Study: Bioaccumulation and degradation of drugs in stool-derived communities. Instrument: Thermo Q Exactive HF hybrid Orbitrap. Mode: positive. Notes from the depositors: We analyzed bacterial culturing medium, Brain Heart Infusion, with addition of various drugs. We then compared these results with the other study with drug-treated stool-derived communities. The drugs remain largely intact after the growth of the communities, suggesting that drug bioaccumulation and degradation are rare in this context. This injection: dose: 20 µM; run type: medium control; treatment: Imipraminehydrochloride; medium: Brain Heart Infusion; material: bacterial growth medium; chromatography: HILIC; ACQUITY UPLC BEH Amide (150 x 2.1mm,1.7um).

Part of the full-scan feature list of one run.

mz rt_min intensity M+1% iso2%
246.1128 0.50 3.3e5 - -
282.0254 0.50 3.2e5 - -
197.0010 0.50 4.2e6 - -
155.9743 0.50 1.2e6 - -
340.2234 0.50 9.3e5 - -
156.0657 0.50 4.5e5 - -
214.1439 0.50 4.3e5 - -
262.1077 0.50 3.7e5 - -
264.1596 0.51 8.7e5 - -
266.1502 0.51 3.7e5 - -
215.0850 0.52 1.2e6 - -
110.5221 0.52 7.8e5 - -
156.1385 0.52 3.3e5 - -
60.0450 0.53 4.3e6 - -
121.0762 0.53 2.1e6 - -
111.0205 0.53 1.6e6 - -
158.0813 0.53 1.4e6 - -
120.0810 0.53 1.3e6 - -
166.0976 0.53 1.2e6 - -
287.1602 0.53 6.8e5 - -
163.0697 0.53 4.4e5 - -
258.1338 0.53 4.3e5 - -
373.9624 0.53 4.0e5 - -
97.5147 0.53 3.9e5 - -
167.0897 0.53 3.4e5 - -
444.2165 0.53 3.2e5 - -
356.2547 0.53 4.3e6 22 -
257.1862 0.53 4.1e6 15 -
124.0871 0.53 3.5e6 10 -
271.2018 0.53 2.1e6 12 -
144.1020 0.53 2.0e6 - -
326.0799 0.53 1.9e6 - -
188.1283 0.53 1.9e6 - -
155.0816 0.53 1.8e6 - -
231.1165 0.53 1.7e6 - -
188.0741 0.53 1.6e6 - -
239.1392 0.53 1.5e6 - -
275.1391 0.53 1.5e6 25 -
158.1177 0.53 1.3e6 - -
172.0969 0.53 1.2e6 - -
398.2287 0.53 1.2e6 - -
98.0604 0.53 1.0e6 - -
390.2389 0.53 8.0e5 - -
211.1080 0.53 7.3e5 - -
300.1346 0.53 7.2e5 - -
326.2077 0.53 7.2e5 - -
200.0919 0.53 7.0e5 - -
226.1076 0.53 6.9e5 - -
212.1282 0.53 6.6e5 - -
265.1549 0.53 6.3e5 - -
303.0098 0.53 5.4e5 - -
335.1968 0.53 5.0e5 - -
289.1760 0.53 4.9e5 - -
142.1228 0.53 4.5e5 - -
251.1392 0.53 4.4e5 - -
70.0657 0.53 4.4e5 - -
269.1498 0.53 4.4e5 - -
185.0922 0.53 3.8e5 - -
313.1760 0.53 3.8e5 - -
182.9758 0.53 3.5e5 - -
410.1712 0.53 3.3e5 - -
680.4805 0.53 3.2e5 - -
82.0656 0.53 3.2e5 - -
169.0973 0.54 3.2e6 - -
236.1283 0.54 2.0e6 10 -
116.0709 0.54 2.0e6 - -
185.1286 0.54 1.9e6 - -
285.1443 0.54 1.8e6 - -
112.0760 0.54 1.6e6 - -
89.5072 0.54 1.3e6 - -
342.2390 0.54 1.3e6 - -
171.1129 0.54 1.1e6 - -
312.0642 0.54 9.4e5 - -
310.0489 0.54 9.1e5 - -
116.0821 0.54 8.0e5 - -
343.2231 0.54 7.9e5 - -
279.1706 0.54 7.4e5 - -
475.2591 0.54 7.3e5 - -
299.1603 0.54 6.6e5 - -
273.1447 0.54 6.0e5 - -
410.2290 0.54 5.2e5 - -
99.0141 0.54 3.9e5 - -
509.2975 0.54 3.2e5 - -
152.0344 0.55 2.3e6 - -
97.0400 0.55 2.2e6 - -
169.0609 0.55 2.2e6 - -
230.1390 0.55 1.7e6 - -
227.0114 0.55 1.5e6 - -
452.1831 0.55 1.4e6 - -
243.1705 0.55 1.2e6 - -
406.1953 0.55 8.2e5 - -
225.1236 0.55 8.0e5 - -
305.1863 0.55 6.2e5 - -
237.1236 0.55 5.9e5 - -
180.1132 0.55 5.4e5 - -
150.0585 0.55 4.7e5 - -
289.1577 0.55 4.2e5 - -
238.1075 0.55 3.8e5 - -
136.0619 0.55 3.5e5 - -
437.2762 0.55 3.3e5 - -
